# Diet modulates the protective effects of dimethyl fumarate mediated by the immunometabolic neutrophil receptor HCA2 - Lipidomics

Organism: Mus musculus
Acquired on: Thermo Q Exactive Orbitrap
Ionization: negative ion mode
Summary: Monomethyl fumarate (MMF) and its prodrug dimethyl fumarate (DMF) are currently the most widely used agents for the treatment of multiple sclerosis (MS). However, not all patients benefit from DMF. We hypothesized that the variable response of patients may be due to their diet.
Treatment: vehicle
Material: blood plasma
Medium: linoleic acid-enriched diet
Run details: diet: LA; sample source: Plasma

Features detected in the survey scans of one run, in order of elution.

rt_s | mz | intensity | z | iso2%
939 | 1418.559 | 4.0e4 | - | -
941 | 980.661 | 9.5e4 | - | -
941 | 805.582 | 8.7e4 | - | -
943 | 912.673 | 4.4e5 | - | -
943 | 1564.910 | 2.0e5 | 1 | 40
943 | 1383.876 | 1.5e5 | 1 | 40
943 | 1451.863 | 9.3e4 | 1 | -
943 | 1632.896 | 8.0e4 | 1 | -
943 | 594.585 | 7.2e4 | - | -
943 | 630.888 | 4.2e4 | - | -
943 | 1700.885 | 4.0e4 | 1 | -
945 | 640.591 | 1.3e5 | 1 | -
945 | 842.629 | 7.5e4 | 1 | -
945 | 1280.621 | 7.2e4 | - | -
945 | 1048.648 | 4.2e4 | - | -
945 | 928.838 | 4.2e4 | - | -
947 | 806.610 | 7.7e5 | 1 | -
947 | 700.604 | 7.1e5 | - | -
947 | 727.624 | 4.8e5 | 1 | -
947 | 754.659 | 3.2e5 | 1 | -
947 | 1007.671 | 2.2e5 | 1 | 18
947 | 874.598 | 2.0e5 | 1 | 23
947 | 768.558 | 1.6e5 | 1 | -
947 | 1075.659 | 1.5e5 | 1 | -
947 | 637.591 | 1.3e5 | - | -
947 | 1143.646 | 1.3e5 | 1 | -
947 | 986.725 | 1.1e5 | 1 | -
947 | 778.621 | 1.1e5 | 1 | -
947 | 703.607 | 1.0e5 | - | -
947 | 958.811 | 1.0e5 | - | -
947 | 824.613 | 9.9e4 | 1 | -
947 | 942.586 | 8.6e4 | 1 | -
947 | 1004.729 | 8.4e4 | 1 | -
947 | 1040.731 | 7.5e4 | - | -
947 | 864.615 | 7.1e4 | - | -
947 | 1212.635 | 7.0e4 | - | -
947 | 726.547 | 6.6e4 | - | -
947 | 1078.560 | 6.0e4 | 1 | -
947 | 828.532 | 5.4e4 | - | -
947 | 1022.633 | 4.7e4 | 1 | -
947 | 1146.548 | 4.2e4 | - | -
947 | 724.649 | 4.2e4 | - | -
947 | 466.939 | 4.2e4 | - | -
949 | 833.679 | 5.5e5 | 1 | 13
949 | 808.670 | 4.2e5 | 1 | -
949 | 1036.756 | 3.9e5 | 1 | 16
949 | 939.684 | 3.6e5 | 1 | 19
949 | 850.598 | 3.2e5 | 1 | -
949 | 918.586 | 1.6e5 | 1 | -
949 | 811.673 | 1.5e5 | - | -
949 | 986.574 | 1.5e5 | 1 | -
949 | 752.563 | 1.5e5 | 1 | -
949 | 922.660 | 1.3e5 | - | -
949 | 990.750 | 1.3e5 | 1 | -
949 | 901.667 | 1.2e5 | 1 | -
949 | 1104.744 | 1.2e5 | 1 | -
949 | 1054.561 | 9.3e4 | 1 | -
949 | 970.731 | 8.5e4 | - | -
949 | 1122.548 | 8.1e4 | - | -
949 | 969.655 | 7.7e4 | 1 | -
949 | 773.656 | 7.3e4 | 1 | -
949 | 1010.573 | 6.8e4 | 1 | -
949 | 898.698 | 6.1e4 | - | -
949 | 1190.535 | 5.9e4 | - | -
949 | 955.648 | 5.5e4 | - | -
949 | 591.586 | 4.7e4 | - | -
949 | 1037.642 | 4.7e4 | - | -
949 | 654.582 | 4.5e4 | - | -
949 | 1258.520 | 4.4e4 | - | -
952 | 678.607 | 5.9e5 | 1 | 11
952 | 812.666 | 4.9e5 | 1 | -
952 | 856.690 | 4.9e5 | - | -
952 | 632.601 | 3.2e5 | 1 | -
952 | 695.598 | 1.7e5 | 1 | -
952 | 668.578 | 1.4e5 | - | -
952 | 744.594 | 1.1e5 | 1 | -
952 | 692.622 | 6.4e4 | 1 | -
952 | 722.633 | 5.3e4 | - | -
954 | 662.612 | 9.0e4 | 1 | -
954 | 875.658 | 8.2e4 | - | -
954 | 708.618 | 7.0e4 | 1 | -
954 | 640.537 | 5.3e4 | - | -
954 | 782.835 | 3.9e4 | - | -
957 | 674.588 | 8.1e5 | 1 | 33
957 | 701.608 | 7.0e5 | 1 | -
957 | 816.616 | 4.0e5 | 1 | -
957 | 848.643 | 1.2e5 | - | -
957 | 798.595 | 1.0e5 | 1 | -
957 | 884.603 | 9.1e4 | - | -
957 | 800.517 | 8.0e4 | - | -
957 | 874.866 | 4.2e4 | - | -
958 | 728.645 | 3.9e5 | 1 | 17
958 | 804.578 | 1.9e5 | - | -
958 | 790.600 | 1.7e5 | 1 | -
958 | 946.694 | 1.3e5 | 1 | -
958 | 945.689 | 1.3e5 | - | -
958 | 752.604 | 1.2e5 | - | -
958 | 669.581 | 8.3e4 | - | -
958 | 698.632 | 6.9e4 | - | -
958 | 900.673 | 5.2e4 | - | -
